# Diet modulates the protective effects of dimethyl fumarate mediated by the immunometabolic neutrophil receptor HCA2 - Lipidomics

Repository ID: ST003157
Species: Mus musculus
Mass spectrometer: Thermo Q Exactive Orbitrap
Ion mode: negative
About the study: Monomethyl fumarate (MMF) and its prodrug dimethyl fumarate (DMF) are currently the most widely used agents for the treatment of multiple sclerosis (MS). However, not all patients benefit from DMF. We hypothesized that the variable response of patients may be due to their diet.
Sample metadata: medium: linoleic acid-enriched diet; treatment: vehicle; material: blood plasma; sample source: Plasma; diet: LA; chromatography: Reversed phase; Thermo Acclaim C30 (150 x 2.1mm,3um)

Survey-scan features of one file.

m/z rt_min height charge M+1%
634.409 3.84 1.3e5 - -
1273.499 3.84 1.2e5 - -
253.254 3.84 7.0e4 - -
321.241 3.84 5.8e4 - -
772.325 3.88 4.7e5 - -
1363.674 3.88 4.1e5 1 56
361.163 3.88 3.6e5 - -
293.176 3.88 3.3e5 1 27
694.431 3.88 3.2e5 1 44
680.376 3.88 2.4e5 - -
1271.725 3.88 2.4e5 1 86
297.243 3.88 2.2e5 1 23
840.312 3.88 2.1e5 - -
405.190 3.88 1.7e5 - -
1339.712 3.88 1.7e5 - -
626.322 3.88 1.4e5 - -
323.259 3.88 7.1e4 - -
481.332 3.88 5.9e4 - -
333.280 3.88 5.7e4 - -
339.200 3.92 9.9e4 - -
1795.086 3.96 2.5e5 - -
867.359 3.96 2.2e5 - -
1204.743 3.96 2.1e5 - -
1673.048 3.96 2.0e5 1 97
1241.715 3.96 1.5e5 - -
325.184 3.96 1.3e5 - -
380.256 3.96 1.0e5 - -
1135.751 3.99 8.4e5 1 68
509.288 3.99 7.1e5 - -
1105.742 3.99 5.5e5 1 48
1081.697 3.99 5.3e5 1 44
2797.756 3.99 4.8e5 1 172
2342.404 3.99 3.8e5 1 128
1606.061 3.99 3.7e5 - -
1659.114 3.99 3.6e5 1 84
2867.752 3.99 3.2e5 - -
1727.097 3.99 3.1e5 1 85
1089.710 3.99 2.6e5 - -
1700.058 3.99 2.2e5 1 113
585.352 3.99 2.1e5 - -
610.372 3.99 2.1e5 - -
1032.711 3.99 1.9e5 - -
2128.409 3.99 1.4e5 - -
311.168 3.99 1.4e5 - -
1311.657 3.99 1.2e5 - -
303.232 4.04 7.9e5 - -
558.332 4.04 7.3e5 1 32
2274.420 4.04 7.2e5 1 202
309.279 4.04 5.6e5 1 31
568.422 4.04 5.3e5 - -
1390.722 4.04 3.0e5 1 86
816.539 4.04 2.6e5 - -
1149.684 4.04 2.5e5 1 53
1605.059 4.04 2.2e5 - -
1176.698 4.04 2.2e5 - -
698.318 4.04 1.9e5 - -
1173.729 4.04 1.9e5 - -
1458.708 4.04 1.8e5 1 87
1321.700 4.04 1.7e5 1 71
1289.664 4.04 1.6e5 - -
1660.889 4.04 1.6e5 - -
766.306 4.04 1.2e5 - -
419.317 4.04 7.1e4 - -
1527.033 4.07 1.0e6 1 69
1641.103 4.07 7.2e5 1 95
398.233 4.07 5.7e5 1 26
1819.050 4.07 5.4e5 1 72
1061.679 4.07 4.7e5 1 49
1185.729 4.07 4.6e5 1 67
2051.396 4.07 4.3e5 - -
1203.740 4.07 3.5e5 - -
1709.091 4.07 3.2e5 - -
1108.716 4.07 2.5e5 - -
1887.035 4.07 2.3e5 - -
652.324 4.07 1.6e5 - -
1253.715 4.07 1.5e5 - -
1777.075 4.07 1.2e5 1 154
1295.687 4.11 7.9e5 1 60
548.297 4.11 6.0e5 - -
1071.661 4.11 5.8e5 1 67
1595.022 4.11 4.9e5 1 76
1139.648 4.11 3.4e5 1 61
592.323 4.11 2.1e5 - -
662.365 4.11 2.1e5 - -
1218.673 4.11 9.0e4 - -
638.405 4.15 5.6e5 1 35
578.383 4.15 3.0e5 1 35
680.458 4.15 2.6e5 - -
713.130 4.15 2.1e5 - -
1207.636 4.15 2.1e5 - -
694.448 4.15 1.3e5 - -
694.309 4.15 1.2e5 - -
410.328 4.15 1.2e5 - -
485.070 4.15 9.8e4 - -
1275.623 4.15 9.6e4 - -
279.233 4.15 8.7e4 - -
1407.701 4.15 7.4e4 - -
840.314 4.18 2.7e5 1 37
773.329 4.18 1.9e5 - -
908.302 4.18 1.7e5 1 40
